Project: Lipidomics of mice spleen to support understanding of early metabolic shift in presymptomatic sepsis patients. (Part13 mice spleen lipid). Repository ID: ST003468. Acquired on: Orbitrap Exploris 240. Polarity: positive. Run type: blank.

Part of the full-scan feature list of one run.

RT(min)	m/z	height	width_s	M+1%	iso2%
0.69	228.196	2.5e5	5	-	-
0.70	202.217	2.3e6	3	13	-
0.71	262.238	8.0e6	4	15	1
0.72	267.195	3.3e5	6	17	-
0.74	415.212	7.8e5	8	-	-
0.74	244.227	7.5e5	3	13	-
0.74	488.301	6.4e5	7	29	7
0.74	460.269	5.1e5	8	28	-
0.74	202.180	3.8e5	4	-	-
0.74	226.217	3.3e5	3	10	-
0.78	318.300	4.9e5	3	20	-
0.79	274.274	2.1e7	3	17	1
0.81	230.248	7.8e6	3	15	1
0.81	334.295	4.0e5	4	15	-
0.81	295.227	3.5e5	5	20	-
0.83	290.269	2.1e7	3	17	2
0.83	316.265	2.3e5	3	-	-
0.84	253.180	3.8e5	3	15	-
0.84	244.263	3.2e5	9	16	-
0.85	288.253	4.2e5	8	17	34
0.86	288.290	8.4e5	4	18	-
0.89	272.258	1.9e6	3	18	-
0.89	254.248	4.2e5	3	17	-
0.90	230.211	3.2e5	3	17	-
0.92	304.285	8.8e5	6	17	-
0.97	302.305	1.2e6	4	21	-
1.02	258.279	4.6e5	4	18	-
1.04	318.300	8.3e5	4	20	-
1.06	297.082	1.3e6	4	-	-
1.06	223.064	9.8e5	4	-	-
1.06	389.112	7.1e5	3	33	20
1.06	299.062	5.6e5	4	20	13
1.06	411.094	5.3e5	3	35	18
1.06	371.101	4.2e5	4	27	15
1.06	434.170	4.0e5	4	34	18
1.06	427.068	3.6e5	4	29	28
1.06	298.082	2.6e5	4	-	-
1.15	258.243	8.6e5	4	15	-
1.40	402.358	3.7e5	4	25	-
1.41	529.399	1.1e7	4	28	5
1.41	463.131	2.9e6	4	41	25
1.41	371.101	1.6e6	4	28	18
1.41	297.082	1.4e6	4	-	-
1.41	508.188	1.4e6	4	38	23
1.41	223.064	1.2e6	4	-	-
1.41	445.120	1.0e6	4	37	25
1.41	528.392	7.0e5	4	-	-
1.41	299.062	5.9e5	4	-	-
1.41	501.087	4.6e5	4	38	28
1.41	485.113	4.5e5	4	47	28
1.42	480.157	5.2e5	4	42	26
1.42	298.082	2.4e5	4	-	-
1.44	636.424	3.1e5	5	31	7
1.48	487.353	5.4e5	4	28	-
1.57	654.332	1.5e7	4	35	8
1.57	710.395	7.8e6	4	41	11
1.57	637.305	4.6e6	4	36	9
1.57	682.363	3.9e6	5	41	9
1.57	696.380	1.5e6	4	42	10
1.57	659.287	5.4e5	4	34	8
1.57	680.348	4.1e5	5	64	-
1.57	738.426	3.3e5	4	45	-
1.57	675.261	2.6e5	4	32	-
1.68	219.174	2.8e5	9	-	-
1.99	430.389	2.5e5	5	29	-
2.00	554.176	3.8e6	4	50	35
2.00	371.101	3.7e6	5	32	18
2.00	537.149	9.5e5	4	51	32
2.01	582.207	1.1e6	5	47	36
2.01	519.139	3.1e5	5	-	-
2.01	355.070	2.9e5	4	30	25
2.07	270.316	7.3e5	4	20	-
2.23	371.101	6.0e5	4	33	18
2.92	628.195	6.0e6	5	57	42
2.92	371.101	5.9e5	5	31	24
2.92	656.226	5.4e5	5	67	47
2.92	223.064	4.5e5	5	-	-
2.92	611.168	3.0e5	5	64	48
3.22	445.120	5.4e5	3	40	26
3.22	522.204	4.2e5	3	53	28
3.38	521.118	9.8e5	5	48	32
3.38	299.062	3.4e5	5	-	-
3.46	538.145	1.5e6	9	49	32
3.57	538.145	1.2e6	4	49	33
3.57	521.118	1.0e6	3	46	29
3.57	368.425	3.8e5	77	24	-
3.75	702.214	9.0e6	4	63	49
3.75	730.245	7.9e5	4	61	54
3.93	338.342	3.6e5	5	22	-
4.13	566.176	2.4e5	5	47	33
4.15	596.223	6.2e5	5	54	37
4.35	640.195	3.5e5	6	60	45
4.36	595.137	4.4e5	7	60	43
4.37	613.164	1.8e6	9	-	-
4.37	614.162	1.3e6	9	-	-
4.40	612.164	3.2e6	9	-	-
4.42	615.162	5.0e5	9	43	14
4.44	566.176	2.5e5	5	52	31
4.50	801.552	3.8e5	4	49	12
4.50	822.481	2.7e5	5	58	20
4.76	776.232	5.3e6	5	72	59
4.76	804.264	4.1e5	5	79	65
5.42	640.195	8.4e5	6	57	42
5.42	670.242	5.0e5	5	62	45
5.71	640.195	2.8e5	6	63	40
5.72	360.363	1.1e6	3	27	-
5.72	304.300	5.7e5	3	19	-
5.72	453.344	4.4e5	3	-	-
5.72	848.516	3.4e5	3	38	17
5.72	804.490	3.1e5	3	52	-
5.72	572.437	3.0e5	3	25	-
5.72	760.464	3.0e5	3	40	-
5.72	759.571	2.8e5	3	-	-
5.72	892.542	2.7e5	3	52	-
5.72	520.335	2.5e5	3	-	-
5.72	600.469	2.4e5	3	31	-
5.72	716.438	2.4e5	3	53	-
5.72	744.453	2.3e5	3	42	-
5.72	558.423	2.3e5	3	22	-
5.74	686.182	2.1e6	11	66	50
5.75	689.181	4.4e5	11	50	17
6.16	850.251	3.2e6	6	78	69
6.16	878.283	2.4e5	6	-	-
6.57	570.547	4.1e5	6	35	9
6.58	759.588	9.2e5	6	43	11
7.00	738.647	3.5e6	8	44	11
7.17	744.261	3.2e5	7	76	60
7.20	714.214	5.8e5	8	63	50
7.21	536.165	1.5e6	7	56	32
7.51	453.344	3.8e5	3	-	-
7.51	736.543	3.8e5	3	47	-
7.51	379.014	2.6e5	5	-	-
7.57	760.200	6.6e5	16	74	57
8.06	924.270	1.7e6	9	94	82
8.17	775.596	8.1e5	9	41	12
8.18	753.613	2.9e7	10	45	12
8.20	752.607	1.9e6	9	-	-
8.20	202.078	6.8e5	13	14	-
8.80	711.566	2.4e5	9	49	-
9.13	282.905	2.5e5	761	-	-
9.22	546.488	7.9e5	9	41	9
9.23	490.426	7.7e5	9	36	6
9.23	473.399	3.8e5	9	36	8
9.23	532.473	2.5e5	7	34	11
9.26	518.457	4.5e5	9	38	8
9.58	610.184	1.2e6	9	57	39
10.53	998.289	1.0e6	10	100	92
10.54	708.512	1.2e6	44	51	-
10.54	685.436	2.9e5	59	-	-
10.55	663.454	1.2e6	67	50	-
10.60	680.480	8.7e5	62	51	12
10.60	764.574	2.8e5	51	48	-
10.61	736.543	5.1e6	68	52	14
10.61	722.528	5.7e5	66	53	-
12.29	684.203	5.2e5	12	64	49
13.14	1067.790	3.1e5	20	-	-
13.16	908.238	2.9e5	7	-	-
13.17	869.249	2.6e5	4	-	-
13.17	1082.802	2.4e5	5	-	-
13.17	796.459	2.4e5	5	-	-
13.18	818.599	4.6e5	7	-	-
13.18	468.389	3.1e5	23	-	-
13.18	778.197	3.0e5	7	-	-
13.18	907.665	3.0e5	5	-	-
13.18	789.577	2.9e5	9	-	-
13.20	1072.307	2.6e6	4	99	105
13.20	758.058	4.3e5	11	-	-
13.20	785.327	4.0e5	9	-	-
13.20	765.063	3.7e5	14	-	-
13.20	726.202	3.4e5	6	-	-
13.20	909.237	3.4e5	7	-	-
13.20	778.074	3.3e5	10	110	-
13.20	1129.371	3.0e5	3	81	-
13.20	780.073	2.9e5	6	-	-
13.20	876.641	2.5e5	11	-	-
13.20	371.240	2.4e5	12	-	-
13.20	484.384	2.4e5	16	-	-
13.21	526.431	4.3e5	20	-	-
13.21	760.058	4.2e5	7	-	-
13.21	1096.811	3.9e5	13	-	-
13.21	779.824	3.8e5	9	-	-
13.21	570.457	3.7e5	19	-	-
13.21	874.071	3.6e5	7	-	-
13.21	714.526	3.2e5	9	-	-
13.21	831.109	3.2e5	3	-	-
13.21	779.949	3.2e5	7	-	-
13.21	728.536	3.1e5	7	-	-
13.21	880.651	3.1e5	4	-	-
13.21	914.676	3.0e5	10	-	-
13.21	512.416	3.0e5	28	-	-
13.21	880.856	2.8e5	3	-	-
13.21	1097.063	2.7e5	6	-	-
13.21	556.442	2.6e5	17	-	-
13.21	922.683	2.4e5	8	-	-
13.21	682.180	2.4e5	9	-	-
13.22	745.549	6.5e5	7	-	-
13.22	834.616	5.2e5	12	-	-
13.22	805.343	5.2e5	3	-	-
13.22	767.066	5.1e5	5	65	-
13.22	792.459	4.7e5	8	-	-
13.22	770.567	4.4e5	16	-	-
13.22	892.865	4.4e5	6	-	-
13.22	724.535	4.2e5	15	-	-
13.22	838.616	4.2e5	13	-	-
13.22	792.707	4.0e5	3	-	-
13.22	438.379	3.8e5	19	-	-
13.22	752.559	3.8e5	17	71	-
13.22	798.087	3.5e5	10	-	-
13.22	791.081	3.5e5	5	131	-
13.22	746.890	3.4e5	12	-	-
13.22	770.816	3.3e5	7	-	-
13.22	762.062	3.2e5	5	-	-
13.22	759.233	3.1e5	5	-	-
13.22	720.872	2.9e5	9	-	-
13.22	614.484	2.8e5	14	-	-
13.22	805.460	2.5e5	6	-	-
13.22	755.221	2.5e5	8	121	-
13.22	721.537	2.4e5	7	-	-
13.22	424.363	2.4e5	12	-	-
13.22	361.366	2.4e5	15	-	-
13.22	873.639	2.4e5	6	-	-
13.22	842.618	2.3e5	9	-	-
13.23	799.590	6.6e5	12	-	-
13.23	774.569	6.3e5	12	-	-
13.23	811.097	4.5e5	10	-	-
13.23	741.548	4.3e5	12	-	-
13.23	832.736	4.2e5	3	-	-
13.23	801.713	4.1e5	8	-	-
13.23	812.348	3.7e5	10	-	-
13.23	799.838	3.7e5	7	-	-
13.23	765.568	3.6e5	8	-	-
13.23	766.941	3.5e5	3	-	-
13.23	794.334	3.4e5	7	-	-
13.23	799.961	3.2e5	9	-	-
13.23	1082.302	3.2e5	16	-	-
13.23	764.897	3.1e5	9	-	-
13.23	888.650	3.0e5	8	-	-
13.23	774.320	3.0e5	7	-	-
13.23	836.956	2.8e5	6	85	-
13.23	787.203	2.6e5	7	-	-
13.23	1038.767	2.5e5	14	-	-
13.23	740.879	2.5e5	7	-	-
13.23	730.872	2.3e5	7	-	-
13.24	748.553	6.2e5	8	52	104
13.24	787.078	5.2e5	9	-	-
13.24	776.195	4.8e5	9	-	-
13.24	812.474	4.8e5	9	-	-
13.24	819.851	4.8e5	7	-	-
13.24	836.619	4.6e5	10	-	-
13.24	805.593	4.6e5	10	-	-
13.24	818.101	4.5e5	9	-	-
13.24	753.557	4.4e5	16	55	-
13.24	781.452	4.4e5	8	-	-
13.24	832.484	4.3e5	7	-	-
13.24	1111.321	4.2e5	8	-	-
13.24	810.719	4.1e5	8	-	-
13.24	875.648	3.9e5	14	-	-
13.24	821.853	3.7e5	8	-	-
13.24	782.077	3.2e5	12	-	-
13.24	792.333	3.2e5	7	-	-
13.24	893.074	3.1e5	5	-	-
13.24	737.216	3.1e5	8	-	-
13.24	747.055	2.9e5	9	119	-
13.24	540.447	2.5e5	24	-	-
13.24	784.078	2.4e5	5	-	-
13.25	832.610	6.9e5	10	-	-
13.25	807.093	6.3e5	5	-	-
13.25	821.604	6.2e5	7	-	-
13.25	755.001	5.4e5	7	-	-
13.25	776.574	5.4e5	9	-	-
13.25	789.080	5.4e5	7	-	-
13.25	814.477	5.1e5	9	-	-
13.25	827.107	5.0e5	5	-	-
13.25	815.599	4.6e5	6	-	-
13.25	809.093	4.4e5	12	-	-
13.25	843.623	4.2e5	18	-	-
13.25	819.977	4.0e5	5	-	-
13.25	795.962	3.8e5	7	-	-
13.25	820.103	3.5e5	7	95	-
13.25	867.635	3.3e5	7	-	-
13.25	878.647	3.1e5	4	-	-
13.25	738.877	3.1e5	6	-	-
13.25	808.970	3.0e5	12	-	-
13.25	768.566	3.0e5	9	-	-
13.25	913.667	2.9e5	9	-	-
13.25	787.329	2.6e5	6	-	-
13.25	765.314	2.6e5	10	-	-
13.26	808.844	7.5e5	4	-	-
13.26	756.560	6.9e5	7	44	-
13.26	766.234	6.7e5	7	78	-
13.26	772.569	6.2e5	15	-	-
13.26	892.659	6.1e5	9	57	-
13.26	808.719	5.9e5	7	54	-
13.26	796.086	5.6e5	8	-	-
13.26	834.115	5.4e5	10	-	-
13.26	761.561	5.2e5	8	-	-
13.26	783.578	5.2e5	11	-	-
13.26	779.242	5.1e5	11	112	-
13.26	743.547	5.1e5	14	-	-
13.26	785.079	5.1e5	7	-	-
13.26	794.458	4.9e5	7	-	-
13.26	825.107	4.7e5	12	-	-
13.26	847.122	4.7e5	11	70	-
13.26	834.485	4.6e5	7	-	-
13.26	840.117	4.4e5	8	-	-
13.26	796.210	4.4e5	10	-	-
13.26	828.609	4.4e5	10	-	-
13.26	482.405	4.4e5	22	-	-
13.26	828.734	4.4e5	8	-	-
13.26	1140.343	4.3e5	3	-	-
13.26	825.231	4.3e5	8	-	-
13.26	727.543	4.2e5	13	-	-
13.26	826.983	4.2e5	8	-	-
13.26	754.890	4.1e5	7	-	-
13.26	781.700	4.0e5	3	-	-
13.26	801.841	3.8e5	6	-	-
13.26	806.969	3.8e5	10	59	-
13.26	783.697	3.8e5	16	-	-
13.26	825.481	3.7e5	7	-	-
13.26	763.442	3.7e5	5	-	-
13.26	750.109	3.5e5	6	-	-
13.26	732.541	3.5e5	10	-	-
13.26	810.471	3.3e5	11	92	-
13.26	1125.583	2.8e5	3	110	-
13.26	972.717	2.6e5	11	-	-
13.27	790.583	8.7e5	8	-	-
13.27	861.632	6.5e5	7	-	-
13.27	794.584	5.5e5	10	-	-
13.27	830.730	5.4e5	9	-	-
13.27	854.127	5.3e5	8	-	-
13.27	784.954	5.1e5	7	-	-
13.27	785.203	5.1e5	5	-	-
13.27	823.356	5.0e5	7	-	-
13.27	783.453	5.0e5	5	-	-
13.27	624.237	4.9e5	12	51	-
13.27	904.475	4.5e5	3	-	-
13.27	796.336	4.4e5	7	-	-
13.27	777.946	4.4e5	9	-	-
13.27	848.745	4.4e5	8	-	-
13.27	1140.591	4.0e5	9	-	-
13.27	756.896	4.0e5	4	-	-
13.27	828.857	4.0e5	8	-	-
13.27	783.327	3.9e5	8	-	-
13.27	835.990	3.7e5	7	-	-
13.27	767.190	3.7e5	5	-	-
13.27	761.342	3.5e5	5	-	-
13.27	696.651	3.4e5	9	-	-
13.27	763.065	3.3e5	8	-	-
13.27	756.666	3.3e5	8	-	-
13.27	830.482	3.2e5	8	95	-
13.27	769.233	3.1e5	8	168	-
13.27	496.421	3.1e5	20	-	-
13.27	766.409	3.0e5	4	-	-
13.27	720.537	2.9e5	9	-	-
13.27	801.091	2.7e5	8	-	-
13.27	874.642	2.6e5	8	-	-
13.28	836.115	7.3e5	4	-	-
13.28	803.590	7.0e5	12	-	-
13.28	830.610	7.0e5	8	-	-
13.28	810.598	6.1e5	5	-	-
13.28	803.470	6.1e5	8	-	-
13.28	805.216	5.9e5	7	-	-
13.28	772.679	5.7e5	6	-	-
13.28	792.585	5.5e5	8	-	-
13.28	774.351	5.3e5	5	-	-
13.28	803.338	5.1e5	5	-	-
13.28	816.099	4.7e5	13	-	-
13.28	780.574	4.6e5	12	84	-
13.28	739.552	4.5e5	65	-	-
13.28	797.838	4.4e5	8	-	-
13.28	850.748	4.3e5	8	-	-
13.28	915.882	4.3e5	3	-	-
13.28	849.122	4.2e5	7	-	-
13.28	758.225	4.2e5	5	-	-
13.28	765.577	4.2e5	59	-	-
13.28	777.827	4.1e5	9	-	-
13.28	797.964	3.6e5	9	-	-
13.28	828.983	3.6e5	6	-	-
13.28	810.845	3.5e5	7	-	-
13.28	841.370	3.4e5	8	-	-
13.28	745.107	3.3e5	6	-	-
13.28	790.832	3.2e5	8	-	-
13.28	760.004	3.0e5	6	-	-
13.28	452.394	2.9e5	19	-	-
13.28	749.887	2.9e5	10	-	-
13.28	751.775	2.7e5	3	-	-
13.28	876.144	2.5e5	8	-	-
13.29	777.575	8.8e5	8	-	-
13.29	759.563	7.6e5	9	73	-
13.29	850.625	6.8e5	6	-	-
13.29	812.597	6.1e5	8	45	-
13.29	758.115	5.9e5	7	-	-
13.29	751.558	5.8e5	9	-	-
13.29	817.605	5.8e5	12	-	-
13.29	824.984	5.7e5	10	-	-
13.29	1154.854	5.7e5	5	-	-
13.29	782.354	5.4e5	7	-	-
13.29	857.632	5.3e5	11	54	-
13.29	832.235	5.0e5	8	-	-
13.29	793.698	5.0e5	5	-	-
